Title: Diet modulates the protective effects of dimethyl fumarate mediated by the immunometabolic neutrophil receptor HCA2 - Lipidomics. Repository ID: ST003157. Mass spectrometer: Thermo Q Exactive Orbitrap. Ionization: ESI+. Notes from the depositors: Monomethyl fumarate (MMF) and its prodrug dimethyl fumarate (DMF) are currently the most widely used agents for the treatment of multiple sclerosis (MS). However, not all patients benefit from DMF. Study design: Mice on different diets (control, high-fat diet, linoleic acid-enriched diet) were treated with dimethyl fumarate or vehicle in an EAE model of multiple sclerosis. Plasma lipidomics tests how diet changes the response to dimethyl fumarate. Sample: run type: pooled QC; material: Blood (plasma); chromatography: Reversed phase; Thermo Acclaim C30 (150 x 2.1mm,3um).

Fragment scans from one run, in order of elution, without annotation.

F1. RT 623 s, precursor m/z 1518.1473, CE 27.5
- strong (33-100%): 184.0741
- weak (0-8%): 125.0002,734.5693,784.5910,705.9865,198.0890,165.1366,1311.9646,358.4764,261.1856

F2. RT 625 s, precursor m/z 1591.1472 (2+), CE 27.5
- strong (33-100%): 673.5197,674.5226,797.5112,756.5541,798.5170,856.5868,757.5603,697.4800,573.4867,857.5904

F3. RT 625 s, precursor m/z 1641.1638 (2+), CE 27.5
- strong (33-100%): 673.5198,797.5132,856.5844,674.5238,623.5031,857.5890,798.5153
- medium (8-33%): 806.5710,624.5064,747.4979

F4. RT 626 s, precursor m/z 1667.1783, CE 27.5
- strong (33-100%): 673.5195,184.0741,674.5204,649.5205,146.9825,797.5118
- medium (8-33%): 650.5175,798.5121,856.5913,773.5101

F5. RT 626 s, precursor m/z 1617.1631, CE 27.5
- strong (33-100%): 184.0740,673.5182,146.9824,674.5246
- medium (8-33%): 599.5037,797.5190,798.5184,723.5026,623.5046,649.5204

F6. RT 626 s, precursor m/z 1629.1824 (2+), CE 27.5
- strong (33-100%): 673.5189,797.5101,856.5882,674.5239,798.5161
- medium (8-33%): 649.5210,857.5938,756.5533,651.5392,832.5908

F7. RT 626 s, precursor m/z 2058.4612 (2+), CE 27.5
- strong (33-100%): 856.5836,673.5191,797.5114,674.5240,857.5867
- medium (8-33%): 798.5106,756.5558,697.4811,573.4906,675.5298

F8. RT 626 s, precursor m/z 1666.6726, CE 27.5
- strong (33-100%): 673.5192,649.5198,797.5087,146.9824
- medium (8-33%): 674.5204,856.5838,773.5101,832.5908,184.0739,651.5405

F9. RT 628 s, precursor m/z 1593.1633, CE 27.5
- strong (33-100%): 184.0741
- medium (8-33%): 146.9824,674.5195,673.5211,649.5227
- weak (0-8%): 198.0890,599.5056,675.5287,782.5739,573.4893

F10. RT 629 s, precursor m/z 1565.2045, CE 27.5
- strong (33-100%): 184.0741
- weak (0-8%): 146.9818,673.5184,570.5246,599.5077,125.0002,417.6347,754.5995,613.2361,438.5597

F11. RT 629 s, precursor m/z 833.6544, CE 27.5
- strong (33-100%): 184.0741
- medium (8-33%): 650.5228,86.0968
- weak (0-8%): 146.9823,91.9500,60.0811,125.0002

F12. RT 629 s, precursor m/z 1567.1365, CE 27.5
- strong (33-100%): 184.0741,146.9824
- medium (8-33%): 599.5018,782.5646,723.4973,673.5129,573.4878,649.5227,600.5083,623.5049

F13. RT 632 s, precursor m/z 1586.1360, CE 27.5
- strong (33-100%): 184.0741
- weak (0-8%): 185.0777,125.0000,599.5062,146.9821,760.5873,723.4935,782.5734,695.4038,1080.8615

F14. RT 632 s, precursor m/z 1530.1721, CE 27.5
- strong (33-100%): 184.0741
- medium (8-33%): 146.9823,599.5031,782.5703,723.4952
- weak (0-8%): 198.0901,783.5654,577.5216,573.4869,600.5032

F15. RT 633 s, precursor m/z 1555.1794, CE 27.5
- strong (33-100%): 184.0741
- medium (8-33%): 599.5037,146.9823,723.4960
- weak (0-8%): 185.0771,782.5719,783.5756,577.5215,198.0895,921.0234

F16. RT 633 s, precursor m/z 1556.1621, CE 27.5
- strong (33-100%): 184.0740
- medium (8-33%): 146.9823,599.5037,723.4977,600.5091,782.5713,783.5813,577.5248
- weak (0-8%): 185.0769,198.0906

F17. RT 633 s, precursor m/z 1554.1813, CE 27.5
- strong (33-100%): 184.0741
- medium (8-33%): 146.9818
- weak (0-8%): 599.5061,723.4960,782.5686,752.0830,758.0039,571.4294,718.9019,125.0001

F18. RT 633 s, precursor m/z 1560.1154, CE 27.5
- strong (33-100%): 184.0741
- weak (0-8%): 185.0768,782.5648,723.5105,599.5021,805.2637,929.0781,198.0900,605.2065,195.8855

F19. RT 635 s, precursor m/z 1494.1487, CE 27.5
- strong (33-100%): 184.0741
- weak (0-8%): 185.0775,125.0003,198.0900,734.5734,760.5892,104.1076

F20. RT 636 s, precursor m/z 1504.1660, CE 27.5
- strong (33-100%): 184.0740
- weak (0-8%): 125.0004,744.5927,1279.0455,198.0899,596.5190,1277.4888,357.5038,155.3649,134.6649

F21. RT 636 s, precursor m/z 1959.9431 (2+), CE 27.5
- strong (33-100%): 782.5695,599.5033,723.4979
- medium (8-33%): 783.5679,673.5176,600.5101,856.5956,724.5025,577.5218,797.5217

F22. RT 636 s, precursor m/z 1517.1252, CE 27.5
- strong (33-100%): 184.0743,146.9823
- medium (8-33%): 599.5004,723.4894,756.5497,573.4850,697.4752,600.5055,724.4981,783.5726

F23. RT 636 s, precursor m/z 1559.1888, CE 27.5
- strong (33-100%): 184.0741
- weak (0-8%): 185.0770,799.6010,740.4682,198.0905,125.0001,739.4784,162.9555,617.0619,1400.9916

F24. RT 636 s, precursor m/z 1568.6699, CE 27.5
- strong (33-100%): 184.0741
- medium (8-33%): 146.9823,599.5044,625.5182,782.5742,723.4965,577.5207,749.5108
- weak (0-8%): 808.5872,198.0899

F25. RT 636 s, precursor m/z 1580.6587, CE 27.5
- strong (33-100%): 184.0740
- medium (8-33%): 146.9824,599.5057,782.5714,723.5035,673.5248,578.5250
- weak (0-8%): 895.9810,600.5086,1419.0159

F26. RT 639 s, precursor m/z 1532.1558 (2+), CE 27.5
- strong (33-100%): 782.5702,599.5033,723.4960,783.5728,760.5897
- medium (8-33%): 724.5012,600.5081,577.5206,504.3470,761.5924

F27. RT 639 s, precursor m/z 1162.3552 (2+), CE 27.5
- strong (33-100%): 599.5038,782.5698,723.4969
- medium (8-33%): 783.5742,577.5202,600.5069,724.4990,578.5234
- weak (0-8%): 467.2558,782.4225

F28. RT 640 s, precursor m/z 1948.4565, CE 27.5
- strong (33-100%): 184.0741,599.5037,782.5700,146.9823,723.4939
- medium (8-33%): 577.5242,783.5716,198.0894,625.5208,808.5897

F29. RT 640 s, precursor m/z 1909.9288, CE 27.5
- strong (33-100%): 184.0741,599.5045,782.5742,723.4924,146.9825
- medium (8-33%): 577.5217,783.5756,600.5154,573.4902,1901.0833

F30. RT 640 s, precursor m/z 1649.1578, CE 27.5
- strong (33-100%): 184.0742
- weak (0-8%): 185.0776,359.6689,125.0000,228.2611,304.4710,169.4866,131.2796,137.4775

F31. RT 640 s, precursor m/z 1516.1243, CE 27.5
- strong (33-100%): 146.9818,184.0742,573.4870,599.5076
- medium (8-33%): 756.5393,1498.1760,723.4914,630.5595,536.1105,340.6678

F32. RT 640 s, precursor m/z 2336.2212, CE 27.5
- strong (33-100%): 599.5021,782.5699,184.0744,723.4973,783.5849,600.5070
- medium (8-33%): 198.0892,577.5273,1455.9312,724.4949

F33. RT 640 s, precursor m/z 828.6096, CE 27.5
- strong (33-100%): 184.0742
- medium (8-33%): 91.9493
- weak (0-8%): 491.7662,86.0965,208.8737,280.7186,495.7520,465.1991,128.8692,226.0691

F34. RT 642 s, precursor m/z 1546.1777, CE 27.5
- strong (33-100%): 184.0742
- weak (0-8%): 760.5867,125.0003,786.6041,198.0898

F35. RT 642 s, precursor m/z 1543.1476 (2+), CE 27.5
- strong (33-100%): 782.5703,599.5034,783.5732,723.4964,724.5002,600.5068
- medium (8-33%): 577.5209,578.5244
- weak (0-8%): 1543.1559,467.2575

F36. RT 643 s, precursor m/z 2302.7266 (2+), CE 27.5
- strong (33-100%): 782.5704,723.4965,599.5037
- medium (8-33%): 783.5735,577.5216,724.5012,1542.1552,600.5082
- weak (0-8%): 1543.1521,774.6041

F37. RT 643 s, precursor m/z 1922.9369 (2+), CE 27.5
- strong (33-100%): 782.5704,599.5035,723.4966,783.5732
- medium (8-33%): 724.4998,577.5214,600.5067
- weak (0-8%): 1542.1537,578.5253,1543.1494

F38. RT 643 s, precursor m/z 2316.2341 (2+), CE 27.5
- strong (33-100%): 782.5703,723.4965,599.5038,783.5735
- medium (8-33%): 808.5857,724.4999,577.5215,600.5071,749.5126,625.5180

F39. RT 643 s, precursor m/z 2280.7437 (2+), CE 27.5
- strong (33-100%): 760.5885
- medium (8-33%): 1520.1691,761.5923,1521.1735
- weak (0-8%): 774.6031,782.5729,3245.8342,1596.7981,914.1313,2361.0042

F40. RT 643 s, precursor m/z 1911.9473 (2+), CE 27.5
- strong (33-100%): 782.5705,723.4958,599.5032,760.5885
- medium (8-33%): 783.5739,724.5022,600.5071,577.5211,761.5901,1542.1472

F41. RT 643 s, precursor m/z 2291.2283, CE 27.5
- strong (33-100%): 184.0742,782.5702
- medium (8-33%): 599.5052,723.4947,783.5753,600.5075,577.5207
- weak (0-8%): 760.5940,198.0893,1645.3417

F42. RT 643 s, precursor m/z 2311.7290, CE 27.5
- strong (33-100%): 184.0741,599.5040,723.4981,782.5727
- medium (8-33%): 783.5750,600.5062,577.5246,724.4968,763.8376,481.3427

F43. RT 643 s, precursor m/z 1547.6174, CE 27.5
- strong (33-100%): 184.0741
- weak (0-8%): 185.0775,125.0003,198.0898,787.6068,761.5906,760.5891,786.6022

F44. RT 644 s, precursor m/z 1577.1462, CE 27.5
- strong (33-100%): 599.5018,782.5721,146.9823,723.4984,184.0743,783.5794,577.5250
- medium (8-33%): 600.5092,724.5023,578.5217

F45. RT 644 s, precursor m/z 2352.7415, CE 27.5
- strong (33-100%): 782.5696,599.5023,723.4979,184.0737,625.5209
- medium (8-33%): 577.5228,783.5743,600.5071,724.5059,749.5117

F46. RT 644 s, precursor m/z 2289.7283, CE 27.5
- strong (33-100%): 184.0742,782.5737,599.5048
- medium (8-33%): 723.4957,724.4979,783.5745,1474.6495,600.5054,1098.3120,435.5269

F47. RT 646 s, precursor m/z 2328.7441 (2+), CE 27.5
- strong (33-100%): 782.5701,723.4973,599.5040,783.5756
- medium (8-33%): 808.5855,724.5023,625.5208,600.5039,577.5227,832.5917

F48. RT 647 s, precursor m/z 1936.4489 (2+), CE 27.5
- strong (33-100%): 782.5714,599.5035,723.4954,783.5734
- medium (8-33%): 724.4979,600.5092,577.5241,760.5933,749.5185,808.5881

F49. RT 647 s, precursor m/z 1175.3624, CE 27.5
- strong (33-100%): 146.9825,91.9491,91.9552,599.4976,86.0965
- medium (8-33%): 905.2434,625.5153,916.7861,1013.2168,326.6589

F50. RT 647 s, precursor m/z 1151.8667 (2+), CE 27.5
- strong (33-100%): 507.0590,184.0737,1231.9302,734.6941,862.8163,636.4019,222.5928,228.9563,237.9030,230.4198

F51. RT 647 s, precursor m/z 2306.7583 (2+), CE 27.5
- strong (33-100%): 760.5910,786.6104,3304.2468,4095.9819,1495.7294,1314.4830

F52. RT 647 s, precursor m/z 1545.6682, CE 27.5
- strong (33-100%): 184.0741
- weak (0-8%): 124.9998,786.6085,198.0897,760.5900,146.9820,184.0977,759.0030,185.0776,926.5288

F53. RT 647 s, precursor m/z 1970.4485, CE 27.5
- strong (33-100%): 184.0741
- medium (8-33%): 1923.8395,578.5297,358.7667,371.7381,336.0295,417.8725,146.9825,273.5266,416.1291

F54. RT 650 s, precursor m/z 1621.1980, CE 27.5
- strong (33-100%): 184.0742
- weak (0-8%): 185.0775,125.0004,810.6043,811.6069,198.0900

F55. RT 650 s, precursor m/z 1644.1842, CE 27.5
- strong (33-100%): 650.5234,649.5195,184.0741,146.9824,774.5145,651.5267
- medium (8-33%): 773.5119,833.5885,832.5836,775.5162

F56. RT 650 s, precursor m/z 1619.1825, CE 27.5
- strong (33-100%): 184.0742
- medium (8-33%): 649.5208,146.9824
- weak (0-8%): 650.5245,810.6049,773.5138,625.5200,125.0004,198.0899,626.5227

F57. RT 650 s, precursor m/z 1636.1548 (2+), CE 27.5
- strong (33-100%): 649.5256,506.3644,2627.3999,526.3370,1238.2252,650.5182,499.6930,727.5811,641.6855,593.3474

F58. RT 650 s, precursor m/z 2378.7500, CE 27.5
- strong (33-100%): 184.0739,649.5236,832.5916,782.5771
- medium (8-33%): 723.4969,599.5079,773.5148,650.5181,625.5177,198.0903

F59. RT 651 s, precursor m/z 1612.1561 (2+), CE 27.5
- strong (33-100%): 810.6060
- medium (8-33%): 2192.8733,1315.1488,689.3765,626.3260,435.7334,280.7864,317.6928

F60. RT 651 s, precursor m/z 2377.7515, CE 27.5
- strong (33-100%): 184.0738,649.5255
- medium (8-33%): 773.5210,599.5102,854.4750,782.5785,832.5957,507.0176,1941.1295,1491.9302

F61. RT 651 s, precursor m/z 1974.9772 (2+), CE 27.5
- strong (33-100%): 810.6089,649.5232,1235.4590,1356.6125,760.5932,782.5745,773.5222,648.8935,811.6119,544.6534

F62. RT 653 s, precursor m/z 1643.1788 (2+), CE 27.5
- strong (33-100%): 649.5196,832.5860,650.5225,773.5121,833.5891
- medium (8-33%): 774.5154,627.5377
- weak (0-8%): 628.5429,341.3057,489.2377

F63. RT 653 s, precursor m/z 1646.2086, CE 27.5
- strong (33-100%): 184.0741
- weak (0-8%): 650.5284,125.0003,651.5288,836.6204,198.0895,810.6080,185.0773,649.5241,146.9821

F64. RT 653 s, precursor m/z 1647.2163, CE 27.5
- strong (33-100%): 184.0741
- weak (0-8%): 185.0776,125.0005,198.0898,526.3347,810.6089,837.6271,836.6309

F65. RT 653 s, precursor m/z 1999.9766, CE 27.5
- strong (33-100%): 184.0741
- medium (8-33%): 649.5212
- weak (0-8%): 810.6038,650.5258,832.5879,773.5181,146.9818,198.0897,833.5892,774.5164

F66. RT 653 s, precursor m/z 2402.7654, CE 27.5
- strong (33-100%): 649.5200,184.0740,832.5883,773.5118
- medium (8-33%): 782.5716,599.5070,650.5228,833.5963,198.0891,774.5215

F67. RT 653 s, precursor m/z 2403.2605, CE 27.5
- strong (33-100%): 649.5199,184.0742,832.5869,599.5029,773.5140
- medium (8-33%): 650.5242,782.5689,833.5959,774.5169,198.0894

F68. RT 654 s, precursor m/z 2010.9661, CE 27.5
- strong (33-100%): 184.0742,649.5204,773.5120
- medium (8-33%): 832.5875,146.9823,650.5208,599.5081,833.5963,782.5762,198.0906

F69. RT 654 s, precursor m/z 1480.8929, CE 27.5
- strong (33-100%): 204.0869,264.2704,186.0769
- medium (8-33%): 262.2532,138.0555,126.0557,144.0661,628.6030,580.0692,154.8882

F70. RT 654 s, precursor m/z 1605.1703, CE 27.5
- strong (33-100%): 184.0741
- weak (0-8%): 185.0769,124.9999,649.5170,198.0891,883.2006,1027.4978,503.0483,600.9055,422.2668

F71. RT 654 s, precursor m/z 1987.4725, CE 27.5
- strong (33-100%): 184.0741
- weak (0-8%): 810.6045,185.0772,649.5218,832.5880,773.5117,730.6152,650.5242,411.2468,198.0903

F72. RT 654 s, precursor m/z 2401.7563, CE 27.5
- strong (33-100%): 184.0739,649.5187,832.5892,773.5115
- medium (8-33%): 198.0897,723.5031,1843.7485,1035.0443,1270.1136,599.5018

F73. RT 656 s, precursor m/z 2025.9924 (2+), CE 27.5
- strong (33-100%): 810.6038,649.5198,811.6077
- medium (8-33%): 832.5859,833.5904,773.5146,650.5235,1620.2006,1621.2052,774.5200

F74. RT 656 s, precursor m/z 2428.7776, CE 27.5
- strong (33-100%): 649.5193,773.5124,832.5866,650.5233
- medium (8-33%): 184.0741,833.5899,774.5143,599.5030,198.0894,782.5692

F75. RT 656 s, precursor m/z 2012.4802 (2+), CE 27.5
- strong (33-100%): 649.5200,832.5859,773.5129,833.5900,650.5234,810.6044
- medium (8-33%): 774.5128,782.5701,599.5058,811.6072

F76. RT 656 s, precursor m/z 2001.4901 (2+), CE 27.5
- strong (33-100%): 810.6044,811.6054
- medium (8-33%): 760.5870,649.5196,773.5153,1621.1804,1570.1855,1620.1851,832.5817,812.6130

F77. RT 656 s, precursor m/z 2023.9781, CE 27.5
- strong (33-100%): 649.5192,650.5223,832.5859,773.5123
- medium (8-33%): 184.0740,146.9824,774.5157,833.5924,198.0900,599.5055

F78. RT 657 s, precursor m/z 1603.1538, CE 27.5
- strong (33-100%): 184.0741
- weak (0-8%): 185.0777,929.0524,1479.3002,1482.6949,774.5273,125.0002,628.8275,185.5688,163.2266

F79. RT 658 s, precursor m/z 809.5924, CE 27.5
- strong (33-100%): 184.0742
- weak (0-8%): 86.0968,146.9825,91.9499,626.5208,604.5350,313.7475

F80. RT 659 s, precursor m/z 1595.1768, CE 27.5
- strong (33-100%): 184.0741
- medium (8-33%): 146.9821
- weak (0-8%): 649.5207,650.5179,185.0775,599.5054,198.0893,842.8532,757.2969,407.8572

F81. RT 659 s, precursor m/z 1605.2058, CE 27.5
- strong (33-100%): 184.0741
- medium (8-33%): 649.5211
- weak (0-8%): 832.5970,698.3147,773.5214,748.2999,146.9821,185.0775,348.3539,197.6126

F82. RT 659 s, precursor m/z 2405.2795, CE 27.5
- strong (33-100%): 184.0740,649.5192,650.5259
- medium (8-33%): 832.5912,773.5154,833.5880,774.5157,599.5033,724.4933,834.6031

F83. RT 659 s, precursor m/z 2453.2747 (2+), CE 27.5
- strong (33-100%): 832.5863,649.5197,773.5123,833.5898
- medium (8-33%): 650.5228,774.5158
- weak (0-8%): 627.5400,1642.1840,1643.1893,834.5903

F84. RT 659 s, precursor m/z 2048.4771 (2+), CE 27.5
- strong (33-100%): 649.5197,832.5862,773.5125,833.5890,650.5223
- medium (8-33%): 774.5156
- weak (0-8%): 834.5906,627.5375,651.5256,775.5205

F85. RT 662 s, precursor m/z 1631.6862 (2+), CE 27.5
- strong (33-100%): 649.5200,832.5853,773.5128,650.5219
- medium (8-33%): 833.5889,774.5156,810.6013,526.3336,625.5177,808.5833

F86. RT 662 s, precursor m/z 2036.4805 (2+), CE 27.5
- strong (33-100%): 649.5195,832.5858,773.5125,650.5225,833.5912
- medium (8-33%): 774.5164,808.5886,625.5179,749.5067,627.5375

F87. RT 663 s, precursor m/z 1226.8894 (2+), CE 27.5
- strong (33-100%): 649.5181,650.5231,184.0741,832.5878,773.5126,774.5133,833.5854
- medium (8-33%): 625.5176,808.5862,651.5264

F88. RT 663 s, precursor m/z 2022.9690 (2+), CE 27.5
- strong (33-100%): 649.5197,832.5876,773.5136
- medium (8-33%): 650.5241,833.5891,782.5705,774.5106,599.5057,723.4965
- weak (0-8%): 627.5392

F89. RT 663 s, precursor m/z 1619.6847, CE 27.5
- strong (33-100%): 184.0741
- medium (8-33%): 649.5185
- weak (0-8%): 146.9823,650.5225,625.5214,810.6016,773.5117,749.5140,626.5253,774.5186

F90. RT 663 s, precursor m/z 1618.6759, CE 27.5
- strong (33-100%): 649.5190,625.5189,146.9824,773.5121
- medium (8-33%): 832.5872,808.5858,749.5142,650.5228,184.0741,603.5378

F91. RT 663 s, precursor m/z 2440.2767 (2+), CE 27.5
- strong (33-100%): 832.5879,649.5186,773.5123,833.5906,650.5241
- medium (8-33%): 774.5203,808.5857,625.5221,834.6026,749.5176

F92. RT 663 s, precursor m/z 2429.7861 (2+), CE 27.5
- strong (33-100%): 832.5873,649.5197,773.5126,833.5895,650.5235,774.5170,808.5858
- medium (8-33%): 625.5220,809.5902,749.5130

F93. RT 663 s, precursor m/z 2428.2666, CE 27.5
- strong (33-100%): 649.5198,773.5141,832.5833
- medium (8-33%): 650.5211,184.0738,625.5208,808.5884,749.5143,774.5172,833.5937

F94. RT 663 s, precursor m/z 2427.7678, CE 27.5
- strong (33-100%): 649.5209,773.5079,832.5831
- medium (8-33%): 650.5275,184.0738,625.5227,749.5165,1477.8057,1208.5531,1859.2935

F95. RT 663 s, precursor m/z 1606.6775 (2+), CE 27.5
- strong (33-100%): 649.5194,808.5836,832.5880,625.5191,773.5133,650.5239,833.5861,749.5138
- medium (8-33%): 782.5707,809.5901

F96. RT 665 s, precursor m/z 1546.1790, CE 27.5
- strong (33-100%): 184.0742
- weak (0-8%): 786.6055,760.5898,125.0004,198.0898

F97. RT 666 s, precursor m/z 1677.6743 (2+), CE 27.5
- strong (33-100%): 787.6044,786.6081,788.6023
- medium (8-33%): 3133.8472,3211.1868,1213.2847,782.8806,427.9786,551.0728,361.5206

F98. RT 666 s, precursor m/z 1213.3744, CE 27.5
- strong (33-100%): 146.9823,625.5181,649.5203,91.9481,91.9546,86.0967,808.5800
- medium (8-33%): 603.5347,749.5034,372.1467

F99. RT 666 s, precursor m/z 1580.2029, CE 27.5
- strong (33-100%): 184.0740
- weak (0-8%): 872.0723,506.9255,1288.3477,793.9783,507.0117,502.1942,285.8699,245.2316,114.9191

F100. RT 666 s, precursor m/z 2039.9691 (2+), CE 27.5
- strong (33-100%): 808.5829,749.5099,625.5204,786.6046
- medium (8-33%): 809.5878,750.5241,787.5955,732.4030,649.5306,388.3717

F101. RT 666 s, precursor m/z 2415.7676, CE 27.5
- strong (33-100%): 808.5753,184.0734,625.5196,749.5201
- medium (8-33%): 809.5962,750.5140,2174.8992,2216.1897,626.5240,1308.3652

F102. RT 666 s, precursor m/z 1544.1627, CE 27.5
- strong (33-100%): 184.0739
- weak (0-8%): 124.9997,706.8268,586.1064,365.0850,288.3191,198.9993,185.2847,182.3207,158.8412

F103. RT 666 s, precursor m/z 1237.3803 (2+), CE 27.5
- strong (33-100%): 1880.5681,2110.3306,184.0737,1169.1366,381.6176,1291.6934,615.6543,409.8029,512.4986,263.2039

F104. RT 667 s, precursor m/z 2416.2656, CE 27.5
- strong (33-100%): 625.5191,184.0743,808.5894,626.5239,749.5192,809.5899
- medium (8-33%): 1929.8508,1830.2017,649.5146,2103.6877

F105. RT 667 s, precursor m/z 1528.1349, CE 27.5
- strong (33-100%): 184.0743
- medium (8-33%): 729.6401,458.4238,373.1092,239.3972,178.9030

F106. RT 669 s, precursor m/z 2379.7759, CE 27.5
- strong (33-100%): 625.5193,184.0739,808.5869,749.5112
- medium (8-33%): 603.5367,198.0894,502.3326,506.3634,626.5195,809.5885

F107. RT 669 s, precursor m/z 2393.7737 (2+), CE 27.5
- strong (33-100%): 808.5853,625.5190,749.5110,809.5873
- medium (8-33%): 750.5164,626.5229,603.5352,832.5848,649.5178,773.5115

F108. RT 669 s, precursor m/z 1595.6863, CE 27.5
- strong (33-100%): 184.0740,625.5191
- medium (8-33%): 146.9823,626.5229,749.5120,808.5849,750.5150,809.5889,603.5359
- weak (0-8%): 604.5406

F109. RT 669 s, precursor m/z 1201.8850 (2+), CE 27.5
- strong (33-100%): 625.5182,808.5858,749.5115
- medium (8-33%): 809.5874,626.5210,603.5370,750.5175
- weak (0-8%): 604.5382,1184.0616,1718.6082

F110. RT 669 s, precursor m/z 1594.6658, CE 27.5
- strong (33-100%): 625.5187,146.9823,808.5850,749.5121
- medium (8-33%): 603.5368,184.0740
- weak (0-8%): 626.5200,198.0898,465.2391,809.5898

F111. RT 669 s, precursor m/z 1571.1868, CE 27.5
- strong (33-100%): 184.0740
- weak (0-8%): 786.5996,125.0003,198.0895

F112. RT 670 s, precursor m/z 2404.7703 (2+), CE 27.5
- strong (33-100%): 808.5854,749.5137,625.5226
- medium (8-33%): 649.5212,809.5850,773.5103,3989.2556,832.5851,486.7263,771.6133

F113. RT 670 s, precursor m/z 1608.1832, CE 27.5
- strong (33-100%): 184.0742,625.5269,146.9822
- medium (8-33%): 749.5164,1575.2479,656.1538,808.5958,714.5605,418.0833,263.7415

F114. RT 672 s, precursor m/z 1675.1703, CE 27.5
- strong (33-100%): 184.0739
- weak (0-8%): 786.6025,124.9994,506.9290,1588.5677,1598.7419,1037.8256,1010.4011,413.1248

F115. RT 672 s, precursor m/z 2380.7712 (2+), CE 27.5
- strong (33-100%): 808.5851,625.5184,749.5117
- medium (8-33%): 809.5881,750.5150,626.5222,603.5369,1594.1815
- weak (0-8%): 1595.1766,800.6222

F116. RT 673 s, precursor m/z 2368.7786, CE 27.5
- strong (33-100%): 184.0739
- medium (8-33%): 808.5830,625.5211,749.5165,786.6044
- weak (0-8%): 603.5378,198.0894,626.5258,787.5999,809.5968

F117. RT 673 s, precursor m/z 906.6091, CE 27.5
- strong (33-100%): 91.9489,91.9551
- medium (8-33%): 403.9675,315.1877,201.9525

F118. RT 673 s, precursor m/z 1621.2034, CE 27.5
- strong (33-100%): 184.0740
- medium (8-33%): 146.9819
- weak (0-8%): 1235.8363,185.0768,198.0897,729.1683,370.4852,338.7282,603.5475,125.0002
